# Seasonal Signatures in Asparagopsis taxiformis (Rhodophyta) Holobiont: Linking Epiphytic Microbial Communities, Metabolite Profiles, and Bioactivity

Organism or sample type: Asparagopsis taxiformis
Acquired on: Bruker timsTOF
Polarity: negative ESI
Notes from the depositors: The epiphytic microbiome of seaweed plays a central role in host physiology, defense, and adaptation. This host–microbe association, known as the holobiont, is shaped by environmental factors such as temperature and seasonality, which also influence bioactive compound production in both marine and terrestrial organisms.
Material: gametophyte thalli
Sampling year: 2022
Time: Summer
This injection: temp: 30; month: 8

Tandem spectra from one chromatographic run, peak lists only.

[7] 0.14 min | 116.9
m/z 116.9, intensità 100

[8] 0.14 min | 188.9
m/z 126.9, intensità 100

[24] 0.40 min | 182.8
m/z 182.8, intensità 100

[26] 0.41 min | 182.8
m/z 101.9, intensità 17
m/z 182.8, intensità 100

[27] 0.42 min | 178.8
m/z 178.8, intensità 100

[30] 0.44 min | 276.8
m/z 160.8, intensità 98
m/z 162.8, intensità 90
m/z 177.9, intensità 100

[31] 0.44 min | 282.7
m/z 180.8, intensità 100
m/z 182.8, intensità 26

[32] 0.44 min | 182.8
m/z 182.8, intensità 100

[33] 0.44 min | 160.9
m/z 160.8, intensità 100

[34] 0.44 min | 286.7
m/z 132.9, intensità 6
m/z 182.8, intensità 100
m/z 184.8, intensità 85

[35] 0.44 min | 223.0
m/z 141.0, intensità 100
m/z 142.0, intensità 2

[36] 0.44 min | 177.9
m/z 160.8, intensità 100

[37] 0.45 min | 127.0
m/z 126.9, intensità 100

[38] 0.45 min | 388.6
m/z 141.0, intensità 100
m/z 142.0, intensità 12
m/z 180.8, intensità 25
m/z 182.8, intensità 97
m/z 184.8, intensità 97
m/z 288.7, intensità 8

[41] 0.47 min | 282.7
m/z 117.0, intensità 2
m/z 120.6, intensità 2
m/z 180.8, intensità 100
m/z 182.8, intensità 27

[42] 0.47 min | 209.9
m/z 127.0, intensità 100
m/z 131.1, intensità 63

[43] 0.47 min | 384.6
m/z 138.9, intensità 4
m/z 141.0, intensità 6
m/z 150.4, intensità 3
m/z 180.8, intensità 86
m/z 182.8, intensità 100
m/z 184.8, intensità 35
m/z 247.8, intensità 4
m/z 280.7, intensità 4
m/z 284.7, intensità 6
m/z 286.7, intensità 10

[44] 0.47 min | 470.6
m/z 141.0, intensità 28
m/z 142.0, intensità 4
m/z 163.9, intensità 17
m/z 165.9, intensità 11
m/z 180.8, intensità 44
m/z 182.8, intensità 100
m/z 184.8, intensità 32
m/z 284.7, intensità 5
m/z 286.7, intensità 7
m/z 289.9, intensità 4

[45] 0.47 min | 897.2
m/z 182.8, intensità 62
m/z 184.8, intensità 34
m/z 284.7, intensità 35
m/z 486.6, intensità 31
m/z 488.6, intensità 100
m/z 490.5, intensità 82
m/z 492.5, intensità 52
m/z 592.5, intensità 39
m/z 594.5, intensità 33
m/z 798.3, intensità 39

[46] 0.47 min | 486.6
m/z 160.9, intensità 6
m/z 163.9, intensità 3
m/z 180.8, intensità 99
m/z 182.8, intensità 100
m/z 184.8, intensità 28
m/z 282.7, intensità 8
m/z 284.7, intensità 8
m/z 286.7, intensità 3

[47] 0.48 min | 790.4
m/z 180.8, intensità 51
m/z 182.8, intensità 100
m/z 184.8, intensità 44
m/z 284.7, intensità 33
m/z 286.7, intensità 22
m/z 386.6, intensità 25
m/z 388.6, intensità 27
m/z 490.5, intensità 44
m/z 492.5, intensità 52
m/z 494.5, intensità 31

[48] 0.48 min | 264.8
m/z 126.9, intensità 100
m/z 163.9, intensità 2
m/z 174.8, intensità 1
m/z 180.8, intensità 5
m/z 182.8, intensità 34
m/z 184.8, intensità 4
m/z 218.8, intensità 2
m/z 219.8, intensità 1
m/z 220.8, intensità 54

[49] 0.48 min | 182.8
m/z 101.1, intensità 3
m/z 111.3, intensità 3
m/z 113.0, intensità 2
m/z 127.6, intensità 2
m/z 182.8, intensità 100

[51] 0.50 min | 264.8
m/z 126.9, intensità 100
m/z 180.8, intensità 1
m/z 182.8, intensità 13
m/z 220.8, intensità 63

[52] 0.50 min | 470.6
m/z 126.9, intensità 15
m/z 141.0, intensità 55
m/z 144.0, intensità 5
m/z 163.9, intensità 9
m/z 180.8, intensità 37
m/z 182.8, intensità 100
m/z 184.8, intensità 28
m/z 218.8, intensità 7
m/z 220.8, intensità 6
m/z 230.8, intensità 5

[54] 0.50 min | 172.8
m/z 128.9, intensità 100
m/z 129.0, intensità 5
m/z 130.7, intensità 5
m/z 131.2, intensità 5
m/z 172.8, intensità 38
m/z 173.1, intensità 4

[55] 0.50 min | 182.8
m/z 116.9, intensità 8
m/z 182.8, intensità 100

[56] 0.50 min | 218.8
m/z 126.9, intensità 14
m/z 172.8, intensità 3
m/z 173.8, intensità 2
m/z 174.8, intensità 100

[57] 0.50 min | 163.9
m/z 118.9, intensità 100

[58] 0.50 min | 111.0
m/z 109.7, intensità 5
m/z 111.0, intensità 100
